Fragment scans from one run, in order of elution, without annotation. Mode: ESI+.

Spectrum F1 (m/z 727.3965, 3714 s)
{mz 167.2003 rel_int 3 / mz 179.1999 rel_int 4 / mz 180.1632 rel_int 3 / mz 181.1246 rel_int 3 / mz 183.2028 rel_int 3 / mz 209.1821 rel_int 4 / mz 238.1389 rel_int 4 / mz 334.4014 rel_int 7 / mz 335.3727 rel_int 16 / mz 340.0143 rel_int 14 / mz 341.0459 rel_int 8 / mz 341.9872 rel_int 16 / mz 351.3488 rel_int 69 / mz 353.4156 rel_int 42 / mz 368.3618 rel_int 2 / mz 443.3660 rel_int 7 / mz 453.2748 rel_int 3 / mz 471.1963 rel_int 3 / mz 543.3462 rel_int 3 / mz 565.7312 rel_int 4 / mz 629.5414 rel_int 9 / mz 669.6010 rel_int 5 / mz 684.6998 rel_int 5 / mz 707.5166 rel_int 6 / mz 708.2335 rel_int 6 / mz 709.2485 rel_int 5 / mz 710.2961 rel_int 100 / mz 711.0894 rel_int 12}

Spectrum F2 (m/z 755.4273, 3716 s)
{mz 184.1966 rel_int 1 / mz 264.3005 rel_int 1 / mz 364.2948 rel_int 2 / mz 391.3880 rel_int 3 / mz 392.0338 rel_int 1 / mz 393.2349 rel_int 1 / mz 415.3391 rel_int 2 / mz 419.3433 rel_int 2 / mz 485.4886 rel_int 2 / mz 487.2467 rel_int 1 / mz 551.6056 rel_int 7 / mz 571.5526 rel_int 4 / mz 572.5074 rel_int 4 / mz 573.5689 rel_int 4 / mz 576.7685 rel_int 3 / mz 596.3381 rel_int 3 / mz 667.7548 rel_int 4 / mz 694.6399 rel_int 5 / mz 695.5784 rel_int 62 / mz 697.5948 rel_int 100 / mz 711.5997 rel_int 18 / mz 712.4292 rel_int 1 / mz 713.6006 rel_int 4 / mz 728.9072 rel_int 3 / mz 736.6561 rel_int 19 / mz 737.7433 rel_int 9}

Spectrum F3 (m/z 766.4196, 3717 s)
{mz 95.0853 rel_int 5 / mz 97.1008 rel_int 3 / mz 107.0855 rel_int 2 / mz 109.1006 rel_int 3 / mz 120.9662 rel_int 3 / mz 121.1011 rel_int 3 / mz 123.1165 rel_int 2 / mz 135.1163 rel_int 2 / mz 146.9817 rel_int 2 / mz 164.0078 rel_int 5 / mz 184.0727 rel_int 29 / mz 185.0769 rel_int 6 / mz 186.0776 rel_int 4 / mz 203.1795 rel_int 2 / mz 252.2673 rel_int 11 / mz 264.2677 rel_int 100 / mz 265.2505 rel_int 2 / mz 282.2776 rel_int 10 / mz 294.3132 rel_int 2 / mz 295.3199 rel_int 3 / mz 339.2875 rel_int 9 / mz 340.3590 rel_int 2 / mz 586.5951 rel_int 3 / mz 588.6066 rel_int 2 / mz 604.6009 rel_int 3 / mz 625.5143 rel_int 19 / mz 668.4736 rel_int 12 / mz 723.5312 rel_int 3}

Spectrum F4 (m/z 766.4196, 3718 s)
{mz 183.9639 rel_int 31 / mz 184.8891 rel_int 5 / mz 186.1602 rel_int 6 / mz 239.0945 rel_int 7 / mz 295.3089 rel_int 5 / mz 332.6808 rel_int 8 / mz 350.2847 rel_int 6 / mz 461.4309 rel_int 10 / mz 485.3296 rel_int 7 / mz 509.4776 rel_int 7 / mz 585.8210 rel_int 7 / mz 586.9063 rel_int 45 / mz 604.6741 rel_int 51 / mz 619.6389 rel_int 52 / mz 620.9470 rel_int 15 / mz 641.6791 rel_int 100 / mz 645.8899 rel_int 3 / mz 668.4694 rel_int 38 / mz 673.8739 rel_int 5 / mz 706.2173 rel_int 9 / mz 729.8746 rel_int 14 / mz 740.9712 rel_int 11 / mz 747.6327 rel_int 13}

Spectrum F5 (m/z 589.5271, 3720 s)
{mz 251.1457 rel_int 6 / mz 252.3091 rel_int 6 / mz 264.3084 rel_int 6 / mz 266.2647 rel_int 100 / mz 268.3042 rel_int 5 / mz 307.3772 rel_int 18 / mz 311.3593 rel_int 6 / mz 460.4720 rel_int 5 / mz 492.6722 rel_int 6 / mz 513.8119 rel_int 10 / mz 543.6394 rel_int 7 / mz 571.7473 rel_int 52 / mz 572.7222 rel_int 18 / mz 573.5446 rel_int 48 / mz 580.3547 rel_int 5 / mz 581.5333 rel_int 9}

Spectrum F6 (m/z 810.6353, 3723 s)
{mz 184.0046 rel_int 29 / mz 392.2683 rel_int 4 / mz 393.3568 rel_int 9 / mz 418.4559 rel_int 4 / mz 497.3623 rel_int 5 / mz 498.4028 rel_int 5 / mz 627.6211 rel_int 8 / mz 630.6522 rel_int 12 / mz 648.6932 rel_int 12 / mz 669.7043 rel_int 100 / mz 751.5979 rel_int 46 / mz 792.5547 rel_int 6}

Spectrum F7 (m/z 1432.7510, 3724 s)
{mz 652.6891 rel_int 19 / mz 665.6105 rel_int 16 / mz 682.3629 rel_int 14 / mz 683.5076 rel_int 32 / mz 706.4776 rel_int 19 / mz 756.7013 rel_int 14 / mz 781.4813 rel_int 30 / mz 782.5422 rel_int 100 / mz 795.6713 rel_int 17 / mz 798.6366 rel_int 14 / mz 806.6692 rel_int 21 / mz 829.3911 rel_int 14 / mz 974.8097 rel_int 14 / mz 1035.6267 rel_int 16 / mz 1045.7218 rel_int 19 / mz 1120.9906 rel_int 15 / mz 1148.8920 rel_int 28 / mz 1191.8489 rel_int 14 / mz 1248.1542 rel_int 19 / mz 1258.0902 rel_int 38 / mz 1290.8911 rel_int 17 / mz 1310.0590 rel_int 20 / mz 1346.9656 rel_int 25 / mz 1354.5540 rel_int 18 / mz 1373.5641 rel_int 15 / mz 1387.3157 rel_int 15 / mz 1396.9148 rel_int 19 / mz 1414.2258 rel_int 18}

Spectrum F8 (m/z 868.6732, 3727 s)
{mz 183.9989 rel_int 100 / mz 207.9488 rel_int 7 / mz 466.3641 rel_int 15 / mz 480.5563 rel_int 3 / mz 488.4001 rel_int 5 / mz 528.2386 rel_int 3 / mz 564.4214 rel_int 3 / mz 580.5082 rel_int 8 / mz 584.4427 rel_int 5 / mz 661.8643 rel_int 10 / mz 683.6089 rel_int 13 / mz 684.7501 rel_int 7 / mz 685.5608 rel_int 21 / mz 706.7229 rel_int 5 / mz 726.6411 rel_int 4 / mz 727.6794 rel_int 4 / mz 741.2496 rel_int 2 / mz 745.5393 rel_int 2 / mz 770.7550 rel_int 11 / mz 781.7122 rel_int 11 / mz 783.7714 rel_int 8 / mz 790.8915 rel_int 2 / mz 808.7723 rel_int 5 / mz 809.5718 rel_int 22 / mz 819.7557 rel_int 4 / mz 849.7888 rel_int 4 / mz 850.9508 rel_int 14 / mz 857.7356 rel_int 3}

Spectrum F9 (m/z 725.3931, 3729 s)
{mz 237.1894 rel_int 1 / mz 333.4000 rel_int 24 / mz 339.9816 rel_int 21 / mz 351.3348 rel_int 100 / mz 364.2752 rel_int 1 / mz 706.2837 rel_int 2 / mz 708.2249 rel_int 56 / mz 708.9016 rel_int 2}

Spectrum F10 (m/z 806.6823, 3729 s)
{mz 264.2108 rel_int 36 / mz 264.8273 rel_int 1 / mz 278.2417 rel_int 4 / mz 444.4867 rel_int 1 / mz 614.7601 rel_int 4 / mz 626.6793 rel_int 100 / mz 627.6149 rel_int 1 / mz 628.6941 rel_int 12 / mz 644.6604 rel_int 35 / mz 645.3710 rel_int 1}

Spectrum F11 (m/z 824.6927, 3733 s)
{mz 184.0438 rel_int 2 / mz 358.3920 rel_int 1 / mz 389.4631 rel_int 1 / mz 500.1465 rel_int 1 / mz 619.7045 rel_int 2 / mz 641.7359 rel_int 4 / mz 642.5670 rel_int 2 / mz 643.6799 rel_int 4 / mz 644.7572 rel_int 18 / mz 661.0106 rel_int 2 / mz 661.9410 rel_int 3 / mz 662.8439 rel_int 11 / mz 683.6525 rel_int 24 / mz 705.7158 rel_int 1 / mz 737.9607 rel_int 1 / mz 754.0496 rel_int 3 / mz 765.6250 rel_int 100 / mz 766.6743 rel_int 3 / mz 781.6431 rel_int 5 / mz 788.7404 rel_int 1 / mz 806.8048 rel_int 38}

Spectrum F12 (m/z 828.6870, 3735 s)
{mz 184.0879 rel_int 98 / mz 414.2694 rel_int 68 / mz 478.5042 rel_int 95 / mz 501.3077 rel_int 18 / mz 562.1079 rel_int 67 / mz 563.6945 rel_int 30 / mz 576.4783 rel_int 79 / mz 586.1082 rel_int 38 / mz 594.5088 rel_int 58 / mz 657.8682 rel_int 53 / mz 664.9747 rel_int 47 / mz 684.7932 rel_int 32 / mz 687.5031 rel_int 48 / mz 689.8701 rel_int 20 / mz 730.6442 rel_int 61 / mz 741.0851 rel_int 52 / mz 769.5090 rel_int 21 / mz 810.7743 rel_int 100 / mz 811.5316 rel_int 38}

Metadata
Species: Mus musculus
MS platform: LTQ Orbitrap Velos
Study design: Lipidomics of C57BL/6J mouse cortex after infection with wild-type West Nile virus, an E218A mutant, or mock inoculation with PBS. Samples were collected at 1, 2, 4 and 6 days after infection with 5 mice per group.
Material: brain cortex
Method: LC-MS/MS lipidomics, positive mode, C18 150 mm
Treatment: mock (PBS)
Time: 2 days
Strain: C57BL/6J
Extract: MPLEx chloroform/methanol, lipid phase
Study: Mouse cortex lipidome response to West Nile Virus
